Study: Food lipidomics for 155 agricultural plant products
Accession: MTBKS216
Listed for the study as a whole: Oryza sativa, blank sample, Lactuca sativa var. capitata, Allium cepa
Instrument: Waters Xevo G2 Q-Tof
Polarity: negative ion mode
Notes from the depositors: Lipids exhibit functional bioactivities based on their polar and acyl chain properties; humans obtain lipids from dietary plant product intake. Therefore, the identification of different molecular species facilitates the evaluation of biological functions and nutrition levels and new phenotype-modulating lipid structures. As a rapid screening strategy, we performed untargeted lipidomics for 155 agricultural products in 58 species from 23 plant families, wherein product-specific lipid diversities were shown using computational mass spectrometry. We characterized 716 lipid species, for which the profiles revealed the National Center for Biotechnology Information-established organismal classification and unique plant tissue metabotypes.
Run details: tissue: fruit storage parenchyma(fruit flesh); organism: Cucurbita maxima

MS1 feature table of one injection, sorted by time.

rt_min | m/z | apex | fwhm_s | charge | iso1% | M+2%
12.91 | 318.931 | 2.3e2 | 3 | - | - | -
12.92 | 180.926 | 2.2e2 | 2 | - | - | -
12.93 | 322.708 | 6.3e2 | 2 | - | - | -
12.94 | 691.422 | 7.1e2 | 2 | - | - | -
12.94 | 123.056 | 3.1e2 | 4 | - | - | -
12.94 | 322.713 | 3.0e2 | 2 | - | - | -
12.94 | 182.835 | 2.7e2 | 2 | - | - | -
12.94 | 137.007 | 2.2e2 | 2 | - | - | -
12.94 | 130.967 | 4.6e2 | 4 | - | - | -
12.94 | 167.877 | 2.4e2 | 2 | - | - | -
12.95 | 150.069 | 3.0e2 | 3 | - | - | -
12.95 | 124.054 | 2.2e2 | 1 | - | - | -
12.95 | 146.960 | 2.2e2 | 2 | - | - | -
12.96 | 304.914 | 6.6e2 | 2 | - | - | -
12.96 | 695.468 | 6.2e2 | 2 | - | - | -
12.96 | 320.714 | 4.8e2 | 4 | - | - | -
12.96 | 144.878 | 3.9e2 | 2 | - | - | -
12.96 | 182.839 | 3.6e2 | 3 | - | - | -
12.97 | 164.833 | 2.4e2 | 3 | - | - | -
12.97 | 134.868 | 3.7e2 | 2 | - | - | -
12.98 | 122.039 | 2.4e2 | 2 | - | - | -
12.98 | 162.838 | 5.3e2 | 8 | - | - | -
12.98 | 170.869 | 3.8e2 | 3 | - | - | -
12.98 | 146.964 | 3.2e2 | 9 | - | - | -
12.98 | 144.883 | 2.9e2 | 4 | - | - | -
12.99 | 221.843 | 2.5e2 | 2 | - | - | -
12.99 | 142.880 | 5.0e2 | 2 | - | - | -
12.99 | 180.924 | 3.9e2 | 2 | - | - | -
13.00 | 322.717 | 5.8e2 | 4 | - | - | -
13.00 | 697.473 | 2.4e2 | 2 | - | - | -
13.00 | 691.443 | 5.9e2 | 2 | - | - | -
13.00 | 304.914 | 5.4e2 | 2 | - | - | -
13.00 | 434.862 | 2.6e2 | 2 | - | - | -
13.01 | 324.712 | 3.3e2 | 2 | - | - | -
13.01 | 210.951 | 2.4e2 | 3 | - | - | -
13.02 | 318.930 | 3.4e2 | 3 | - | - | -
13.02 | 164.834 | 2.4e2 | 2 | - | - | -
13.03 | 322.713 | 5.7e2 | 2 | - | - | -
13.03 | 671.466 | 5.4e2 | 8 | - | - | -
13.03 | 160.842 | 4.4e2 | 5 | - | - | -
13.03 | 146.940 | 2.3e2 | 2 | - | - | -
13.04 | 219.846 | 5.0e2 | 2 | - | - | -
13.04 | 180.925 | 4.8e2 | 3 | - | - | -
13.04 | 670.456 | 3.8e2 | 3 | - | - | -
13.04 | 691.438 | 5.7e2 | 2 | - | - | -
13.04 | 134.863 | 4.2e2 | 5 | - | - | -
13.04 | 180.922 | 6.7e2 | 4 | - | - | -
13.06 | 132.868 | 3.4e2 | 7 | - | - | -
13.06 | 123.057 | 2.2e2 | 2 | - | - | -
13.06 | 189.862 | 3.4e2 | 2 | - | - | -
13.07 | 130.967 | 2.6e2 | 1 | - | - | -
13.07 | 210.898 | 2.2e2 | 4 | - | - | -
13.07 | 671.458 | 6.1e2 | 4 | - | - | -
13.07 | 206.974 | 3.4e2 | 2 | - | - | -
13.08 | 219.843 | 3.4e2 | 3 | - | - | -
13.08 | 692.434 | 2.3e2 | 2 | - | - | -
13.09 | 693.452 | 3.8e2 | 4 | - | - | -
13.09 | 123.053 | 5.3e2 | 2 | - | - | -
13.10 | 322.714 | 5.4e2 | 5 | - | - | -
13.10 | 148.056 | 4.4e2 | 2 | - | - | -
13.10 | 142.885 | 2.7e2 | 2 | - | - | -
13.10 | 182.835 | 2.6e2 | 3 | - | - | -
13.10 | 670.454 | 2.5e2 | 3 | - | - | -
13.10 | 106.041 | 2.4e2 | 5 | - | - | -
13.11 | 166.907 | 4.4e2 | 2 | - | - | -
13.11 | 304.914 | 3.3e2 | 4 | - | - | -
13.11 | 174.955 | 7.1e2 | 5 | - | - | -
13.11 | 324.717 | 3.1e2 | 4 | - | - | -
13.11 | 278.735 | 2.4e2 | 2 | - | - | -
13.12 | 144.881 | 3.3e2 | 2 | - | - | -
13.12 | 187.861 | 2.6e2 | 4 | - | - | -
13.13 | 134.866 | 7.4e2 | 2 | - | - | -
13.13 | 132.869 | 5.0e2 | 2 | - | - | -
13.13 | 206.976 | 2.9e2 | 2 | - | - | -
13.13 | 190.927 | 2.2e2 | 3 | - | - | -
13.13 | 162.840 | 4.5e2 | 1 | - | - | -
13.14 | 189.858 | 3.9e2 | 1 | - | - | -
13.14 | 180.921 | 5.7e2 | 2 | - | - | -
13.15 | 203.942 | 2.6e2 | 2 | - | - | -
13.15 | 142.880 | 2.3e2 | 3 | - | - | -
13.15 | 136.865 | 2.2e2 | 4 | - | - | -
13.16 | 691.430 | 4.0e2 | 2 | - | - | -
13.16 | 166.903 | 2.3e2 | 2 | - | - | -
13.17 | 670.449 | 3.6e2 | 3 | - | - | -
13.18 | 168.904 | 2.3e2 | 3 | - | - | -
13.19 | 109.038 | 4.9e2 | 2 | - | - | -
13.19 | 221.842 | 5.5e2 | 2 | - | - | -
13.19 | 144.880 | 2.4e2 | 4 | - | - | -
13.19 | 322.715 | 7.1e2 | 2 | - | - | -
13.19 | 106.039 | 3.6e2 | 2 | - | - | -
13.19 | 276.743 | 3.2e2 | 2 | - | - | -
13.21 | 210.950 | 4.9e2 | 2 | - | - | -
13.21 | 693.438 | 3.2e2 | 2 | - | - | -
13.22 | 669.453 | 5.3e2 | 1 | - | - | -
13.22 | 130.961 | 2.9e2 | 2 | - | - | -
13.22 | 134.864 | 7.0e2 | 2 | - | - | -
13.23 | 182.922 | 6.5e2 | 5 | - | - | -
13.24 | 180.923 | 7.7e2 | 1 | - | - | -
13.24 | 144.882 | 3.8e2 | 4 | - | - | -
13.25 | 160.840 | 4.9e2 | 2 | - | - | -
